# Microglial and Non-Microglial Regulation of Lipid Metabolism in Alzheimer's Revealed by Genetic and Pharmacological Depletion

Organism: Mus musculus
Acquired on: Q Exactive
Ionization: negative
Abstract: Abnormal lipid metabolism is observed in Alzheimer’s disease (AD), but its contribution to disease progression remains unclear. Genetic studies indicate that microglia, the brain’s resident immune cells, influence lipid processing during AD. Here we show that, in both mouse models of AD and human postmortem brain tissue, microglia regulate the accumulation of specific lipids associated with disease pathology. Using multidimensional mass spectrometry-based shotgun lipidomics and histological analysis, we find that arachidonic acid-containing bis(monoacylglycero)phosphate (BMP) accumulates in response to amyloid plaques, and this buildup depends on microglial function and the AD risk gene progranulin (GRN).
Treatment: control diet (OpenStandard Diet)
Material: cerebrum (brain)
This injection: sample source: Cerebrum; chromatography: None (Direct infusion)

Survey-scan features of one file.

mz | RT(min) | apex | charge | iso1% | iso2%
825.452 | 0.07 | 2.1e4 | - | - | -
662.431 | 0.08 | 2.2e4 | - | - | -
642.477 | 0.09 | 2.0e4 | - | - | -
958.788 | 0.09 | 1.7e4 | - | - | -
634.958 | 0.10 | 2.2e4 | - | - | -
625.291 | 0.10 | 2.2e4 | - | - | -
796.444 | 0.10 | 2.0e4 | - | - | -
852.935 | 0.10 | 2.0e4 | - | - | -
826.431 | 0.11 | 2.2e4 | - | - | -
830.530 | 0.11 | 2.2e4 | - | - | -
652.949 | 0.11 | 2.1e4 | - | - | -
845.563 | 0.11 | 2.0e4 | - | - | -
784.949 | 0.11 | 1.9e4 | - | - | -
566.951 | 0.11 | 1.7e4 | - | - | -
558.979 | 0.12 | 2.0e4 | - | - | -
634.974 | 0.12 | 1.9e4 | - | - | -
684.955 | 0.14 | 2.1e4 | - | - | -
741.941 | 0.14 | 2.0e4 | - | - | -
780.527 | 0.14 | 2.0e4 | - | - | -
762.345 | 0.14 | 1.7e4 | - | - | -
714.369 | 0.15 | 2.2e4 | - | - | -
757.937 | 0.15 | 2.2e4 | - | - | -
653.305 | 0.15 | 2.2e4 | - | - | -
744.552 | 0.15 | 1.8e4 | - | - | -
608.950 | 0.15 | 1.3e4 | - | - | -
748.984 | 0.16 | 2.1e4 | - | - | -
803.516 | 0.16 | 1.7e4 | - | - | -
603.270 | 0.16 | 1.6e4 | - | - | -
757.382 | 0.16 | 1.5e4 | - | - | -
765.524 | 0.16 | 1.4e4 | - | - | -
971.940 | 0.16 | 1.4e4 | - | - | -
731.236 | 0.17 | 2.1e4 | - | - | -
859.929 | 0.17 | 2.0e4 | - | - | -
892.529 | 0.17 | 1.9e4 | - | - | -
604.252 | 0.17 | 1.9e4 | - | - | -
700.937 | 0.17 | 1.8e4 | - | - | -
996.972 | 0.18 | 1.8e4 | - | - | -
680.361 | 0.18 | 1.7e4 | - | - | -
766.513 | 0.18 | 1.4e4 | - | - | -
797.528 | 0.19 | 2.1e4 | - | - | -
760.484 | 0.19 | 1.7e4 | - | - | -
581.292 | 0.19 | 1.4e4 | - | - | -
758.530 | 0.22 | 1.3e4 | - | - | -
683.468 | 0.23 | 2.0e4 | - | - | -
868.560 | 0.23 | 1.6e4 | - | - | -
681.354 | 0.23 | 1.6e4 | - | - | -
731.236 | 0.23 | 1.3e4 | - | - | -
556.983 | 0.23 | 1.0e4 | - | - | -
662.430 | 0.24 | 1.4e4 | - | - | -
615.193 | 0.25 | 1.4e4 | - | - | -
672.952 | 0.25 | 1.3e4 | - | - | -
722.949 | 0.25 | 1.3e4 | - | - | -
751.000 | 0.27 | 2.1e4 | - | - | -
773.490 | 0.27 | 1.6e4 | - | - | -
725.489 | 0.27 | 1.5e4 | - | - | -
650.401 | 0.27 | 1.5e4 | - | - | -
814.557 | 0.27 | 1.4e4 | - | - | -
895.333 | 0.27 | 1.4e4 | - | - | -
594.288 | 0.27 | 1.2e4 | - | - | -
626.443 | 0.28 | 1.9e4 | - | - | -
726.499 | 0.28 | 1.6e4 | - | - | -
699.493 | 0.28 | 1.4e4 | - | - | -
892.945 | 0.28 | 1.4e4 | 2 | 97 | -
659.535 | 0.28 | 1.4e4 | - | - | -
765.524 | 0.29 | 1.6e4 | - | - | -
575.956 | 0.29 | 1.2e4 | - | - | -
803.516 | 0.29 | 1.2e4 | - | - | -
996.971 | 0.29 | 1.2e4 | - | - | -
809.549 | 0.29 | 1.7e4 | - | - | -
937.938 | 0.29 | 1.4e4 | - | - | -
641.947 | 0.29 | 1.4e4 | - | - | -
719.466 | 0.29 | 1.4e4 | - | - | -
863.608 | 0.29 | 1.4e4 | - | - | -
720.953 | 0.29 | 1.4e4 | - | - | -
617.354 | 0.29 | 1.3e4 | - | - | -
619.397 | 0.29 | 1.3e4 | - | - | -
818.527 | 0.29 | 1.3e4 | - | - | -
707.449 | 0.29 | 1.3e4 | - | - | -
806.950 | 0.29 | 1.2e4 | - | - | -
772.946 | 0.29 | 1.1e4 | - | - | -
672.972 | 0.29 | 1.1e4 | - | - | -
663.423 | 0.29 | 1.1e4 | - | - | -
820.560 | 0.30 | 1.8e4 | - | - | -
716.521 | 0.30 | 1.7e4 | - | - | -
700.525 | 0.30 | 1.5e4 | - | - | -
892.615 | 0.30 | 1.5e4 | - | - | -
771.528 | 0.30 | 1.3e4 | - | - | -
971.764 | 0.30 | 1.2e4 | - | - | -
918.945 | 0.30 | 1.1e4 | - | - | -
569.198 | 0.31 | 1.4e4 | - | - | -
760.438 | 0.31 | 1.3e4 | - | - | -
605.246 | 0.31 | 1.2e4 | - | - | -
738.959 | 0.31 | 1.2e4 | - | - | -
702.468 | 0.31 | 1.2e4 | - | - | -
977.784 | 0.31 | 1.1e4 | - | - | -
866.500 | 0.32 | 1.7e4 | - | - | -
767.935 | 0.32 | 1.3e4 | - | - | -
902.836 | 0.32 | 1.1e4 | - | - | -
788.521 | 0.32 | 9.9e3 | - | - | -
760.484 | 0.33 | 1.8e4 | - | - | -
917.536 | 0.33 | 1.8e4 | - | - | -
603.403 | 0.33 | 1.7e4 | - | - | -
786.562 | 0.33 | 1.4e4 | - | - | -
835.622 | 0.33 | 1.4e4 | - | - | -
852.572 | 0.33 | 1.3e4 | - | - | -
793.504 | 0.33 | 1.2e4 | - | - | -
625.291 | 0.34 | 1.5e4 | - | - | -
927.933 | 0.34 | 1.3e4 | - | - | -
904.947 | 0.35 | 1.3e4 | - | - | -
608.941 | 0.35 | 1.3e4 | - | - | -
650.940 | 0.35 | 1.1e4 | - | - | -
627.451 | 0.36 | 1.3e4 | - | - | -
766.310 | 0.36 | 1.0e4 | - | - | -
643.552 | 0.37 | 1.5e4 | - | - | -
595.231 | 0.37 | 1.3e4 | - | - | -
772.483 | 0.37 | 1.0e4 | - | - | -
586.494 | 0.37 | 1.0e4 | - | - | -
803.516 | 0.37 | 9.2e3 | - | - | -
552.270 | 0.38 | 1.1e4 | - | - | -
776.434 | 0.38 | 1.1e4 | - | - | -
728.557 | 0.39 | 1.4e4 | - | - | -
996.971 | 0.39 | 1.3e4 | - | - | -
712.438 | 0.39 | 1.3e4 | - | - | -
958.938 | 0.40 | 1.2e4 | - | - | -
724.985 | 0.41 | 1.6e4 | 2 | 76 | -
620.416 | 0.41 | 1.5e4 | - | - | -
874.936 | 0.41 | 1.2e4 | - | - | -
580.279 | 0.42 | 1.7e4 | - | - | -
798.482 | 0.42 | 1.6e4 | - | - | -
727.506 | 0.42 | 1.4e4 | - | - | -
758.530 | 0.42 | 1.4e4 | - | - | -
888.933 | 0.42 | 1.3e4 | - | - | -
626.443 | 0.42 | 9.8e3 | - | - | -
876.584 | 0.42 | 9.4e3 | - | - | -
814.558 | 0.43 | 1.7e4 | - | - | -
845.563 | 0.43 | 1.7e4 | - | - | -
911.553 | 0.43 | 1.5e4 | - | - | -
895.333 | 0.43 | 1.5e4 | - | - | -
822.540 | 0.43 | 1.3e4 | - | - | -
557.333 | 0.43 | 1.3e4 | - | - | -
682.475 | 0.43 | 1.2e4 | - | - | -
859.929 | 0.43 | 1.2e4 | - | - | -
700.937 | 0.43 | 1.2e4 | - | - | -
772.946 | 0.43 | 1.1e4 | - | - | -
647.428 | 0.43 | 1.1e4 | - | - | -
723.514 | 0.43 | 1.5e4 | - | - | -
716.520 | 0.43 | 1.5e4 | - | - | -
864.566 | 0.43 | 1.3e4 | - | - | -
902.931 | 0.43 | 1.3e4 | - | - | -
659.535 | 0.43 | 1.2e4 | - | - | -
558.383 | 0.43 | 1.2e4 | - | - | -
605.246 | 0.43 | 1.1e4 | - | - | -
672.952 | 0.43 | 1.0e4 | - | - | -
706.955 | 0.43 | 1.0e4 | - | - | -
876.619 | 0.43 | 9.6e3 | - | - | -
772.984 | 0.44 | 1.7e4 | - | - | -
971.764 | 0.44 | 1.1e4 | - | - | -
573.273 | 0.44 | 1.0e4 | - | - | -
620.959 | 0.44 | 1.0e4 | - | - | -
821.933 | 0.44 | 9.7e3 | - | - | -
734.969 | 0.45 | 1.1e4 | - | - | -
726.438 | 0.45 | 1.1e4 | - | - | -
766.311 | 0.45 | 1.0e4 | - | - | -
974.931 | 0.46 | 1.2e4 | - | - | -
996.971 | 0.46 | 1.2e4 | - | - | -
652.965 | 0.46 | 1.1e4 | - | - | -
575.371 | 0.46 | 1.0e4 | - | - | -
700.525 | 0.48 | 8.3e3 | - | - | -
724.429 | 0.49 | 2.2e4 | - | - | -
861.545 | 0.49 | 1.2e4 | - | - | -
744.552 | 0.49 | 1.1e4 | - | - | -
752.846 | 0.49 | 9.6e3 | - | - | -
713.993 | 0.49 | 9.5e3 | - | - | -
852.571 | 0.49 | 9.4e3 | - | - | -
854.494 | 0.50 | 8.5e3 | - | - | -
798.534 | 0.51 | 1.1e4 | - | - | -
796.510 | 0.51 | 9.2e3 | - | - | -
977.783 | 0.52 | 1.0e4 | - | - | -
751.503 | 0.52 | 9.7e3 | - | - | -
619.397 | 0.52 | 9.4e3 | - | - | -
623.350 | 0.52 | 8.6e3 | - | - | -
800.930 | 0.53 | 1.0e4 | - | - | -
725.993 | 0.53 | 9.4e3 | - | - | -
570.962 | 0.53 | 9.3e3 | - | - | -
861.941 | 0.53 | 8.0e3 | - | - | -
725.433 | 0.53 | 7.9e3 | - | - | -
866.501 | 0.54 | 1.3e4 | - | - | -
600.943 | 0.54 | 1.1e4 | - | - | -
719.466 | 0.54 | 9.9e3 | - | - | -
807.547 | 0.54 | 8.9e3 | - | - | -
608.941 | 0.54 | 8.8e3 | - | - | -
658.379 | 0.54 | 8.4e3 | - | - | -
780.527 | 0.55 | 1.5e4 | - | - | -
738.958 | 0.55 | 1.2e4 | - | - | -
661.544 | 0.55 | 1.1e4 | - | - | -
700.525 | 0.55 | 9.1e3 | - | - | -
728.557 | 0.56 | 1.1e4 | - | - | -
674.967 | 0.56 | 8.9e3 | - | - | -
836.576 | 0.56 | 1.1e4 | - | - | -
736.948 | 0.56 | 1.0e4 | - | - | -
720.953 | 0.56 | 8.3e3 | - | - | -
647.429 | 0.57 | 1.1e4 | - | - | -
752.959 | 0.57 | 9.5e3 | - | - | -
727.507 | 0.58 | 1.5e4 | - | - | -
670.956 | 0.58 | 1.2e4 | - | - | -
723.977 | 0.58 | 1.0e4 | - | - | -
678.401 | 0.58 | 9.5e3 | - | - | -
642.960 | 0.59 | 9.5e3 | - | - | -
682.474 | 0.59 | 8.9e3 | - | - | -
792.527 | 0.59 | 8.3e3 | - | - | -
702.468 | 0.60 | 1.1e4 | - | - | -
691.454 | 0.60 | 1.1e4 | - | - | -
789.525 | 0.60 | 7.8e3 | - | - | -
574.378 | 0.60 | 7.7e3 | - | - | -
902.545 | 0.61 | 1.9e4 | - | - | -
850.548 | 0.61 | 1.4e4 | - | - | -
896.978 | 0.61 | 1.4e4 | - | - | -
802.557 | 0.61 | 1.3e4 | - | - | -
586.494 | 0.61 | 1.1e4 | - | - | -
958.788 | 0.61 | 1.1e4 | - | - | -
841.499 | 0.61 | 1.1e4 | - | - | -
617.354 | 0.61 | 1.1e4 | - | - | -
773.992 | 0.62 | 1.3e4 | - | - | -
659.535 | 0.62 | 1.1e4 | - | - | -
586.957 | 0.62 | 1.0e4 | - | - | -
845.643 | 0.62 | 1.0e4 | - | - | -
636.954 | 0.62 | 9.8e3 | - | - | -
766.513 | 0.63 | 9.8e3 | - | - | -
744.552 | 0.65 | 1.2e4 | - | - | -
640.965 | 0.65 | 9.4e3 | - | - | -
727.544 | 0.65 | 8.5e3 | - | - | -
723.977 | 0.65 | 7.7e3 | - | - | -
747.477 | 0.66 | 1.5e4 | - | - | -
723.514 | 0.66 | 1.1e4 | - | - | -
834.565 | 0.66 | 9.8e3 | - | - | -
552.270 | 0.69 | 1.2e4 | - | - | -
740.959 | 0.69 | 1.2e4 | - | - | -
771.529 | 0.69 | 1.0e4 | - | - | -
640.290 | 0.69 | 9.3e3 | - | - | -
760.984 | 0.70 | 1.7e4 | - | - | -
892.945 | 0.70 | 1.4e4 | - | - | -
752.846 | 0.70 | 9.7e3 | - | - | -
772.483 | 0.70 | 1.3e4 | - | - | -
896.979 | 0.70 | 1.1e4 | - | - | -
918.946 | 0.70 | 9.6e3 | - | - | -
686.950 | 0.70 | 7.5e3 | - | - | -
620.959 | 0.71 | 1.1e4 | - | - | -
796.510 | 0.71 | 7.9e3 | - | - | -
642.447 | 0.72 | 8.1e3 | - | - | -
570.963 | 0.73 | 1.0e4 | - | - | -
852.571 | 0.73 | 9.3e3 | - | - | -
724.985 | 0.74 | 1.7e4 | 1 | 70 | -
818.527 | 0.74 | 1.1e4 | - | - | -
937.939 | 0.74 | 8.6e3 | - | - | -
825.452 | 0.75 | 1.2e4 | - | - | -
749.529 | 0.75 | 1.2e4 | - | - | -
769.389 | 0.75 | 1.2e4 | - | - | -
813.545 | 0.75 | 1.1e4 | - | - | -
728.557 | 0.75 | 1.1e4 | - | - | -
845.563 | 0.75 | 9.8e3 | - | - | -
820.947 | 0.75 | 9.3e3 | - | - | -
851.524 | 0.76 | 2.0e4 | - | - | -
735.977 | 0.76 | 1.5e4 | - | - | -
840.952 | 0.76 | 1.3e4 | - | - | -
834.484 | 0.76 | 1.3e4 | - | - | -
757.382 | 0.76 | 1.2e4 | - | - | -
854.494 | 0.76 | 1.1e4 | - | - | -
822.541 | 0.76 | 9.8e3 | - | - | -
713.492 | 0.76 | 9.3e3 | - | - | -
747.977 | 0.77 | 1.9e4 | - | - | -
864.565 | 0.77 | 1.5e4 | - | - | -
725.489 | 0.77 | 1.5e4 | 2 | 77 | -
863.608 | 0.77 | 1.5e4 | - | - | -
861.545 | 0.77 | 1.2e4 | - | - | -
693.943 | 0.77 | 1.6e4 | - | - | -
682.475 | 0.77 | 1.0e4 | - | - | -
722.949 | 0.77 | 1.0e4 | - | - | -
677.447 | 0.78 | 9.2e3 | - | - | -
581.431 | 0.79 | 1.1e4 | - | - | -
656.958 | 0.80 | 1.2e4 | - | - | -
718.957 | 0.80 | 1.1e4 | - | - | -
552.973 | 0.80 | 9.9e3 | - | - | -
672.953 | 0.82 | 1.0e4 | - | - | -
984.822 | 0.84 | 1.2e4 | - | - | -
936.838 | 0.84 | 1.2e4 | - | - | -
636.954 | 0.84 | 1.1e4 | - | - | -
607.359 | 0.84 | 1.1e4 | - | - | -
760.984 | 0.85 | 1.2e4 | - | - | -
919.835 | 0.85 | 1.2e4 | - | - | -
911.553 | 0.85 | 1.1e4 | - | - | -
804.952 | 0.85 | 1.1e4 | - | - | -
861.545 | 0.85 | 1.0e4 | - | - | -
798.534 | 0.85 | 1.0e4 | - | - | -
771.529 | 0.85 | 9.8e3 | - | - | -
624.970 | 0.85 | 9.7e3 | - | - | -
966.914 | 0.85 | 8.8e3 | - | - | -
893.929 | 0.86 | 1.0e4 | - | - | -
620.959 | 0.86 | 9.8e3 | - | - | -
686.950 | 0.86 | 9.6e3 | - | - | -
609.452 | 0.87 | 1.4e4 | - | - | -
747.977 | 0.87 | 1.2e4 | - | - | -
924.930 | 0.88 | 2.1e4 | - | - | -
775.436 | 0.88 | 1.4e4 | - | - | -
866.501 | 0.88 | 1.3e4 | - | - | -
904.948 | 0.88 | 1.2e4 | - | - | -
652.966 | 0.88 | 9.3e3 | - | - | -
938.829 | 0.89 | 1.7e4 | - | - | -
786.927 | 0.89 | 1.5e4 | - | - | -
736.948 | 0.89 | 1.3e4 | - | - | -
902.545 | 0.89 | 1.3e4 | - | - | -
753.954 | 0.89 | 9.8e3 | - | - | -
812.537 | 0.90 | 2.1e4 | - | - | -
907.924 | 0.90 | 2.0e4 | - | - | -
757.936 | 0.90 | 1.9e4 | - | - | -
967.921 | 0.90 | 1.5e4 | - | - | -
851.429 | 0.90 | 1.4e4 | - | - | -
809.550 | 0.90 | 1.3e4 | - | - | -
735.977 | 0.90 | 1.1e4 | - | - | -
902.931 | 0.90 | 1.1e4 | - | - | -
788.973 | 0.90 | 2.0e4 | - | - | -
888.934 | 0.90 | 1.7e4 | - | - | -
724.985 | 0.90 | 1.7e4 | - | - | -
633.939 | 0.90 | 1.7e4 | - | - | -
961.884 | 0.90 | 1.7e4 | - | - | -
838.936 | 0.90 | 1.4e4 | - | - | -
975.416 | 0.90 | 1.4e4 | - | - | -
834.946 | 0.90 | 1.1e4 | - | - | -
917.536 | 0.90 | 1.0e4 | - | - | -
683.469 | 0.90 | 9.8e3 | - | - | -
738.943 | 0.91 | 1.9e4 | - | - | -
944.883 | 0.91 | 1.3e4 | - | - | -
724.447 | 0.91 | 1.2e4 | - | - | -
624.299 | 0.91 | 1.1e4 | - | - | -
578.912 | 0.92 | 2.0e4 | - | - | -
586.957 | 0.92 | 1.5e4 | - | - | -
672.952 | 0.92 | 1.3e4 | - | - | -
743.940 | 0.93 | 1.7e4 | - | - | -
722.949 | 0.93 | 1.3e4 | - | - | -
612.097 | 0.93 | 1.1e4 | - | - | -
921.926 | 0.94 | 1.7e4 | - | - | -
701.439 | 0.94 | 1.6e4 | - | - | -
796.985 | 0.94 | 1.6e4 | - | - | -
800.541 | 0.94 | 1.3e4 | - | - | -
742.536 | 0.94 | 1.2e4 | - | - | -
592.451 | 0.94 | 1.2e4 | - | - | -
862.650 | 0.94 | 1.1e4 | - | - | -
778.899 | 0.95 | 2.2e4 | - | - | -
694.953 | 0.95 | 1.5e4 | - | - | -
725.490 | 0.95 | 1.5e4 | - | - | -
735.476 | 0.95 | 1.3e4 | - | - | -
818.433 | 0.95 | 1.3e4 | - | - | -
655.949 | 0.95 | 1.2e4 | - | - | -
901.426 | 0.95 | 1.1e4 | - | - | -
742.954 | 0.95 | 1.1e4 | - | - | -
602.969 | 0.95 | 1.0e4 | - | - | -
821.933 | 0.96 | 1.8e4 | - | - | -
642.447 | 0.96 | 1.6e4 | - | - | -
727.444 | 0.96 | 1.3e4 | - | - | -
911.552 | 0.96 | 9.6e3 | - | - | -
751.000 | 0.97 | 1.5e4 | - | - | -
702.962 | 0.97 | 9.1e3 | - | - | -
874.926 | 0.97 | 2.2e4 | - | - | -
650.400 | 0.97 | 1.4e4 | - | - | -
742.441 | 0.97 | 9.9e3 | - | - | -
673.551 | 0.97 | 9.5e3 | - | - | -
984.822 | 0.97 | 8.5e3 | - | - | -
842.948 | 0.98 | 1.2e4 | - | - | -
620.959 | 0.98 | 9.2e3 | - | - | -
843.933 | 0.99 | 1.4e4 | - | - | -
780.527 | 0.99 | 1.2e4 | - | - | -
672.952 | 0.99 | 1.2e4 | - | - | -
620.943 | 1.00 | 2.2e4 | - | - | -
944.883 | 1.00 | 1.5e4 | - | - | -
601.446 | 1.00 | 1.2e4 | - | - | -
727.001 | 1.00 | 1.1e4 | - | - | -
863.608 | 1.00 | 9.8e3 | - | - | -
633.939 | 1.01 | 1.5e4 | - | - | -
841.531 | 1.01 | 1.0e4 | - | - | -
674.967 | 1.01 | 8.9e3 | - | - | -
604.965 | 1.03 | 1.1e4 | - | - | -
790.956 | 1.03 | 1.0e4 | - | - | -
773.490 | 1.04 | 1.3e4 | - | - | -
751.544 | 1.04 | 1.1e4 | - | - | -
636.954 | 1.04 | 1.1e4 | - | - | -
916.918 | 1.04 | 2.1e4 | - | - | -
624.970 | 1.04 | 8.7e3 | - | - | -
610.953 | 1.05 | 2.2e4 | - | - | -
860.432 | 1.05 | 1.8e4 | - | - | -
723.476 | 1.05 | 1.1e4 | - | - | -
580.279 | 1.05 | 8.1e3 | - | - | -
878.892 | 1.06 | 1.7e4 | - | - | -
661.427 | 1.06 | 1.1e4 | - | - | -
705.453 | 1.06 | 1.0e4 | - | - | -
927.933 | 1.06 | 1.0e4 | - | - | -
894.887 | 1.07 | 1.7e4 | - | - | -
975.416 | 1.07 | 1.6e4 | - | - | -
802.513 | 1.07 | 1.2e4 | - | - | -
853.948 | 1.07 | 1.1e4 | - | - | -
818.433 | 1.07 | 1.0e4 | - | - | -
951.422 | 1.08 | 1.3e4 | - | - | -
